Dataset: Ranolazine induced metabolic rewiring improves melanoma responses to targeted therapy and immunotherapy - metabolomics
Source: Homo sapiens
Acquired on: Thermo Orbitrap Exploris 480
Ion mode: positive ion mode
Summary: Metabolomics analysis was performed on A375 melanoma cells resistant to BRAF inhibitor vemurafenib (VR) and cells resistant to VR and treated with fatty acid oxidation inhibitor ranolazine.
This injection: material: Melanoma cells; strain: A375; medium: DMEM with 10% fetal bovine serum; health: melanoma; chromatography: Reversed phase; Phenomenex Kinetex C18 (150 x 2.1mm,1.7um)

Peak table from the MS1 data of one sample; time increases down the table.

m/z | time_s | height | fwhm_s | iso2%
522.762 | 40 | 1.1e5 | 1 | -
192.987 | 40 | 7.8e4 | 6 | -
157.026 | 40 | 7.3e4 | 1 | -
636.682 | 40 | 6.3e4 | 1 | -
298.988 | 41 | 2.4e5 | 2 | -
335.064 | 41 | 1.8e5 | 1 | -
323.011 | 41 | 1.8e5 | 2 | -
365.105 | 41 | 1.0e5 | 3 | -
101.096 | 41 | 1.0e5 | 2 | -
380.970 | 41 | 1.0e5 | 1 | -
582.765 | 41 | 9.5e4 | 1 | -
638.680 | 41 | 9.3e4 | 1 | -
560.783 | 41 | 8.6e4 | 1 | -
480.843 | 41 | 7.8e4 | 1 | -
114.066 | 41 | 7.4e4 | 1 | -
297.082 | 41 | 7.6e5 | 2 | -
146.118 | 41 | 3.7e5 | 1 | -
127.039 | 41 | 1.8e5 | 73 | -
299.062 | 41 | 1.8e5 | 2 | -
298.082 | 41 | 1.6e5 | 2 | -
299.079 | 41 | 1.2e5 | 1 | -
114.073 | 41 | 9.1e4 | 1 | -
143.034 | 41 | 6.4e4 | 1 | -
664.117 | 41 | 7.2e5 | 1 | -
686.098 | 41 | 3.9e5 | 1 | -
117.074 | 41 | 3.7e5 | 1 | -
708.081 | 41 | 2.1e5 | 1 | -
101.060 | 41 | 7.6e4 | 1 | -
267.059 | 42 | 8.3e5 | 1 | -
134.027 | 42 | 6.9e5 | 1 | -
307.083 | 42 | 4.2e5 | 1 | -
187.108 | 42 | 1.8e5 | 78 | -
160.133 | 42 | 1.8e5 | 2 | -
141.066 | 42 | 1.1e5 | 73 | -
102.128 | 42 | 8.4e5 | 1 | -
450.032 | 42 | 7.2e5 | 1 | -
472.014 | 42 | 6.9e5 | 1 | -
431.995 | 42 | 5.0e5 | 1 | -
130.086 | 42 | 3.0e5 | 1 | -
79.021 | 42 | 2.4e5 | 1 | -
158.154 | 42 | 1.9e5 | 2 | -
258.933 | 42 | 1.6e5 | 1 | -
95.086 | 42 | 1.6e5 | 10 | -
114.091 | 42 | 9.3e4 | 4 | -
82.537 | 42 | 2.3e5 | 2 | -
230.964 | 42 | 2.2e5 | 6 | -
231.084 | 42 | 1.7e5 | 3 | -
427.220 | 42 | 8.9e4 | 2 | -
383.204 | 42 | 8.2e4 | 2 | -
157.085 | 42 | 6.4e4 | 5 | -
216.923 | 42 | 8.4e5 | 2 | -
261.131 | 42 | 4.2e5 | 3 | -
90.977 | 42 | 3.8e5 | 1 | -
218.920 | 42 | 2.7e5 | 2 | -
120.081 | 42 | 1.6e5 | 1 | -
283.019 | 42 | 1.6e5 | 5 | -
326.805 | 42 | 1.4e5 | 1 | -
384.764 | 42 | 1.3e5 | 2 | -
380.770 | 42 | 1.1e5 | 2 | -
224.865 | 42 | 9.2e4 | 1 | -
185.115 | 42 | 9.1e4 | 2 | -
151.035 | 42 | 8.9e4 | 2 | -
158.922 | 43 | 5.7e5 | 5 | -
400.806 | 43 | 5.7e5 | 5 | -
370.741 | 43 | 5.4e5 | 2 | -
514.679 | 43 | 4.7e5 | 2 | -
320.996 | 43 | 4.6e5 | 3 | -
402.803 | 43 | 3.7e5 | 5 | -
460.762 | 43 | 3.4e5 | 2 | -
200.907 | 43 | 3.0e5 | 5 | -
324.808 | 43 | 2.9e5 | 2 | -
438.780 | 43 | 2.7e5 | 4 | -
322.811 | 43 | 2.3e5 | 2 | -
520.765 | 43 | 1.7e5 | 4 | -
253.008 | 43 | 1.6e5 | 6 | -
252.946 | 43 | 1.5e5 | 5 | -
494.742 | 43 | 1.5e5 | 4 | -
656.620 | 43 | 1.4e5 | 1 | -
257.949 | 43 | 1.2e5 | 1 | -
202.904 | 43 | 1.0e5 | 4 | -
462.937 | 43 | 1.0e5 | 4 | -
253.216 | 43 | 9.9e4 | 78 | -
360.819 | 43 | 9.9e4 | 4 | -
660.661 | 43 | 8.8e4 | 1 | -
144.952 | 43 | 8.6e4 | 2 | -
208.131 | 43 | 7.6e4 | 2 | -
305.001 | 43 | 7.5e4 | 2 | -
532.697 | 43 | 6.5e4 | 1 | -
269.973 | 43 | 5.9e4 | 2 | -
344.845 | 43 | 4.4e5 | 5 | -
458.765 | 43 | 3.4e5 | 2 | -
342.978 | 43 | 2.8e5 | 2 | -
436.783 | 43 | 2.6e5 | 2 | -
358.821 | 43 | 2.6e5 | 4 | -
496.738 | 43 | 2.0e5 | 4 | -
364.829 | 43 | 1.6e5 | 2 | -
380.821 | 43 | 1.4e5 | 4 | -
164.926 | 43 | 1.2e5 | 4 | -
474.739 | 43 | 1.2e5 | 4 | -
400.936 | 43 | 1.2e5 | 3 | -
